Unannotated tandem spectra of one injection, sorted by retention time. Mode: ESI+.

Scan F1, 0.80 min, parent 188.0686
145.0932; 11 / 145.9318; 14 / 145.9541; 15 / 146.0603; 25 / 146.9536; 24 / 175.1199; 20 / 181.9486; 31 / 188.0689; 100

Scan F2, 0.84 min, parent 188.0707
84.9621; 61 / 103.1294; 19 / 145.9276; 45 / 146.0648; 60 / 146.9578; 42 / 162.0117; 77 / 171.0630; 100 / 171.1040; 49 / 181.9542; 32

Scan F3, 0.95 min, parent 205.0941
124.0590; 5 / 132.0831; 3 / 144.0758; 4 / 146.0596; 10 / 148.0854; 5 / 149.0984; 2 / 153.0861; 6 / 159.0922; 12 / 163.9425; 7 / 170.0621; 3 / 181.9518; 3 / 186.0111; 3 / 187.0038; 4 / 187.0833; 2 / 187.1041; 5 / 188.0702; 100 / 189.0795; 4 / 205.0948; 31

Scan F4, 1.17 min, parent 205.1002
103.0517; 3 / 118.0647; 3 / 130.0651; 4 / 132.0821; 5 / 146.0575; 18 / 146.1550; 2 / 159.0867; 4 / 162.0122; 3 / 163.9466; 3 / 164.9692; 2 / 180.0151; 4 / 188.0452; 2 / 188.0704; 100 / 188.1316; 3 / 189.0757; 3 / 205.0983; 20

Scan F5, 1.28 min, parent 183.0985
97.9694; 24 / 99.9496; 11 / 114.9991; 11 / 131.9735; 10 / 141.9568; 9 / 159.9666; 52 / 160.9746; 8 / 161.9940; 8 / 165.0960; 10 / 177.9819; 18 / 183.0969; 100

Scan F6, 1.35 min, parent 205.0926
103.0753; 3 / 118.0614; 3 / 144.0788; 5 / 145.0875; 3 / 146.0552; 4 / 147.0673; 4 / 158.0046; 2 / 160.0859; 3 / 162.9979; 3 / 170.0536; 3 / 170.1134; 3 / 181.9539; 4 / 188.0696; 100 / 189.0744; 9 / 190.1846; 1 / 200.0399; 2

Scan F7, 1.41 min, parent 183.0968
97.9697; 12 / 131.9718; 3 / 141.9607; 4 / 158.9762; 4 / 159.9709; 15 / 160.9733; 4 / 165.9844; 5 / 167.1069; 4 / 177.9801; 9 / 183.0988; 100

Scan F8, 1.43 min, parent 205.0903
144.0815; 3 / 145.9271; 3 / 146.0626; 7 / 147.0597; 3 / 159.0933; 3 / 169.0485; 3 / 170.0633; 6 / 186.1648; 2 / 186.9966; 2 / 188.0696; 100 / 188.1497; 1 / 189.0772; 16

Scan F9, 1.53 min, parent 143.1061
97.0966; 15 / 125.0602; 9 / 127.9539; 4 / 131.9751; 8 / 143.1043; 100

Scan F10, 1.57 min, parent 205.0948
89.0396; 3 / 145.0771; 2 / 146.0634; 3 / 159.0885; 2 / 160.0744; 4 / 167.9957; 2 / 171.0712; 3 / 181.9471; 1 / 186.9104; 1 / 188.0710; 100 / 189.0735; 16 / 205.0963; 32

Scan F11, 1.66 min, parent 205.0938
87.0410; 2 / 118.0635; 3 / 132.0832; 3 / 144.0788; 6 / 146.0597; 8 / 147.0611; 2 / 159.0972; 1 / 170.0631; 3 / 187.0089; 1 / 188.0698; 100 / 189.0731; 12 / 205.0967; 29

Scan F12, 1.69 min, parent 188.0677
118.0646; 6 / 143.0745; 5 / 144.0821; 10 / 146.0644; 11 / 147.0615; 11 / 159.9659; 6 / 170.0607; 10 / 177.0123; 5 / 177.9803; 5 / 180.0233; 5 / 181.9532; 12 / 188.0689; 100

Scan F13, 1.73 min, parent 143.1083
84.9567; 14 / 98.0588; 20 / 113.0935; 16 / 125.0953; 100 / 126.0541; 12 / 143.1081; 76

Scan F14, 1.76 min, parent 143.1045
107.0842; 55 / 113.9624; 33 / 125.0929; 26 / 126.1031; 29 / 143.1081; 100

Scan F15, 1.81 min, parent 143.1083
97.1029; 17 / 125.0943; 33 / 131.9786; 11 / 143.1056; 100

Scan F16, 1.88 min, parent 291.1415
115.0738; 3 / 123.0450; 15 / 139.0388; 12 / 161.0588; 4 / 163.0370; 3 / 165.0566; 5 / 166.0557; 4 / 207.0572; 2 / 230.0313; 3 / 249.0056; 2 / 249.9024; 3 / 255.2558; 3 / 291.1412; 100

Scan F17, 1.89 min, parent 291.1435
123.0387; 12 / 139.0361; 23 / 165.0511; 20 / 198.0836; 4 / 203.0637; 5 / 207.0616; 5 / 208.0626; 8 / 223.1710; 4 / 247.0425; 3 / 247.1683; 5 / 273.0339; 2 / 274.9944; 3 / 291.1404; 100

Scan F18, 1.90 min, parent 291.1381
123.0422; 3 / 127.1096; 2 / 139.0387; 6 / 147.0410; 2 / 148.1262; 3 / 149.0553; 2 / 161.0587; 4 / 163.0372; 1 / 165.0514; 4 / 180.0678; 3 / 197.0797; 2 / 205.0375; 2 / 207.0642; 2 / 217.0832; 3 / 232.9727; 2 / 245.0657; 2 / 262.0548; 2 / 268.0490; 1 / 272.1348; 2 / 273.0756; 1 / 289.0396; 2 / 291.1395; 100

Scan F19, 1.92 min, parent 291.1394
123.0476; 2 / 124.0473; 3 / 139.0353; 6 / 161.0595; 3 / 163.0334; 2 / 165.0603; 10 / 166.0570; 2 / 169.0509; 3 / 171.0814; 1 / 181.0450; 2 / 192.0698; 1 / 216.1577; 1 / 262.0829; 2 / 272.1100; 2 / 289.2411; 4 / 291.1414; 100

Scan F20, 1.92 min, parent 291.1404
123.0463; 6 / 139.0386; 8 / 165.0523; 8 / 215.1868; 3 / 233.1481; 3 / 235.0894; 2 / 245.0771; 2 / 246.0754; 4 / 250.0681; 3 / 263.0732; 2 / 274.0699; 3 / 291.1421; 100

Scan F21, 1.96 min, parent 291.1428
96.0505; 3 / 123.0490; 2 / 135.9625; 1 / 139.0368; 6 / 147.0417; 2 / 161.0590; 2 / 165.0523; 4 / 177.0504; 2 / 179.0709; 3 / 182.0770; 1 / 207.0556; 1 / 208.0604; 2 / 213.0787; 3 / 214.9853; 2 / 249.0804; 1 / 251.0374; 2 / 291.1417; 100

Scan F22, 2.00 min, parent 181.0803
103.0573; 8 / 119.0846; 7 / 122.0147; 8 / 125.0571; 9 / 141.9666; 10 / 155.1086; 10 / 159.9660; 17 / 177.9821; 6 / 181.0800; 100

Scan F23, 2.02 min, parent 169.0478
123.0791; 8 / 141.0437; 2 / 148.0195; 8 / 169.0485; 100

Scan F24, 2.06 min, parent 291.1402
99.0835; 2 / 123.0422; 2 / 136.0733; 1 / 139.0379; 12 / 140.0400; 1 / 147.0452; 4 / 151.0434; 2 / 165.0535; 3 / 170.0528; 1 / 191.0611; 1 / 207.0534; 1 / 237.1133; 2 / 255.0893; 1 / 280.9995; 1 / 287.0887; 1 / 287.9031; 1 / 289.1371; 1 / 291.1404; 100

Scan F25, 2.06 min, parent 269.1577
109.0996; 17 / 180.1195; 7 / 193.0830; 18 / 235.0981; 12 / 249.1447; 20 / 252.1276; 14 / 253.2091; 21 / 269.1613; 100

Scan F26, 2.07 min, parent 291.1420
123.0436; 4 / 139.0355; 8 / 162.0267; 3 / 165.0578; 3 / 166.0590; 2 / 175.0793; 3 / 177.1324; 2 / 182.0892; 3 / 207.0563; 3 / 218.1448; 1 / 229.0333; 2 / 246.1217; 1 / 264.0914; 2 / 273.1378; 1 / 291.1410; 100

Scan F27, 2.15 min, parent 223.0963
149.0262; 100 / 169.0449; 82 / 178.0546; 55 / 198.9503; 94 / 207.0984; 72

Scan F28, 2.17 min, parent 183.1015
97.0661; 9 / 97.9671; 18 / 99.0426; 14 / 100.9308; 9 / 113.9620; 16 / 141.9623; 17 / 153.0292; 9 / 154.0581; 16 / 155.1136; 8 / 159.9695; 31 / 162.0080; 6 / 165.0907; 20 / 177.9763; 9 / 178.1462; 3 / 183.0987; 100

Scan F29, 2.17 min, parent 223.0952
99.0469; 4 / 102.0587; 5 / 159.9491; 6 / 166.9996; 5 / 182.9885; 5 / 223.0936; 100

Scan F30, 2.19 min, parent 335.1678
167.0682; 12 / 168.0751; 7 / 185.0854; 11 / 205.0939; 8 / 245.0448; 5 / 278.0693; 10 / 305.1896; 7 / 306.0748; 5 / 306.9906; 9 / 325.0027; 5 / 331.2119; 5 / 335.1689; 100

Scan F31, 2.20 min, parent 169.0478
81.0697; 6 / 123.0756; 5 / 126.0351; 15 / 127.0344; 6 / 141.0549; 19 / 142.0571; 5 / 151.0443; 5 / 151.1121; 5 / 169.0496; 100

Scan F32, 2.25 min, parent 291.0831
95.0478; 3 / 99.0435; 4 / 119.0515; 4 / 123.0427; 44 / 124.0504; 6 / 132.1092; 4 / 139.0402; 68 / 139.0798; 3 / 141.0409; 6 / 147.0416; 6 / 161.0600; 11 / 163.0521; 6 / 165.0540; 46 / 166.0580; 11 / 169.0471; 12 / 171.0569; 3 / 179.1009; 4 / 181.0460; 3 / 191.0677; 2 / 198.0183; 4 / 203.0655; 4 / 207.0025; 3 / 207.0623; 17 / 212.0443; 3 / 218.9961; 4 / 229.0626; 4 / 231.0628; 3 / 235.0498; 4 / 249.0668; 5 / 250.0875; 3 / 255.1170; 4 / 259.1621; 4 / 273.0791; 10 / 273.1271; 4 / 289.0727; 3 / 291.0867; 100

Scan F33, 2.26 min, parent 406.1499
104.0706; 23 / 139.0430; 16 / 147.0338; 11 / 151.0344; 10 / 167.0750; 10 / 176.0332; 6 / 185.8653; 3 / 193.0516; 10 / 197.0602; 8 / 207.0626; 10 / 235.0677; 8 / 299.0047; 8 / 303.0468; 3 / 303.0845; 100 / 303.1562; 9 / 304.0918; 45 / 348.9023; 4 / 359.2368; 4 / 362.0604; 8 / 370.1367; 11 / 379.0530; 5

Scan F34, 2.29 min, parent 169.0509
93.0354; 2 / 109.0313; 2 / 110.0571; 2 / 123.0781; 2 / 126.0248; 2 / 141.0556; 13 / 141.1141; 1 / 142.0509; 2 / 151.0811; 2 / 169.0502; 100

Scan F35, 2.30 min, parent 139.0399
98.0688; 8 / 134.9784; 7 / 139.0368; 100

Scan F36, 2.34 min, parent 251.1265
86.0947; 3 / 139.0552; 6 / 169.1597; 7 / 192.0798; 13 / 215.0438; 7 / 217.1093; 8 / 251.1261; 100

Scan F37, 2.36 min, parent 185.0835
125.0615; 13 / 149.0960; 8 / 153.0596; 19 / 154.0707; 14 / 168.0954; 5 / 185.0802; 100

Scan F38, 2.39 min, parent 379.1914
219.0111; 11 / 281.9801; 15 / 288.0681; 11 / 332.9169; 2 / 345.0707; 14 / 377.0792; 9 / 377.3739; 8 / 379.1915; 100

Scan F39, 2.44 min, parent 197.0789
119.0492; 44 / 125.0593; 89 / 139.0056; 48 / 152.0462; 99 / 163.1512; 46 / 179.0690; 100 / 179.1045; 35 / 181.1256; 24 / 183.0609; 33

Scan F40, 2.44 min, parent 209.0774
111.0790; 11 / 129.9581; 12 / 143.9977; 8 / 161.1130; 12 / 173.0936; 9 / 177.0521; 7 / 179.0381; 14 / 181.0810; 16 / 185.9891; 10 / 193.1414; 11 / 194.0583; 31 / 209.0805; 100

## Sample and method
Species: Homo sapiens
Mass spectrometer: maXis
Preparation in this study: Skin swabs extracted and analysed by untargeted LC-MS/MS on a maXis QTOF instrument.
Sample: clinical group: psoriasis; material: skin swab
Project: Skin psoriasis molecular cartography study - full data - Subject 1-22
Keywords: Skin, Psoriasis
MassIVE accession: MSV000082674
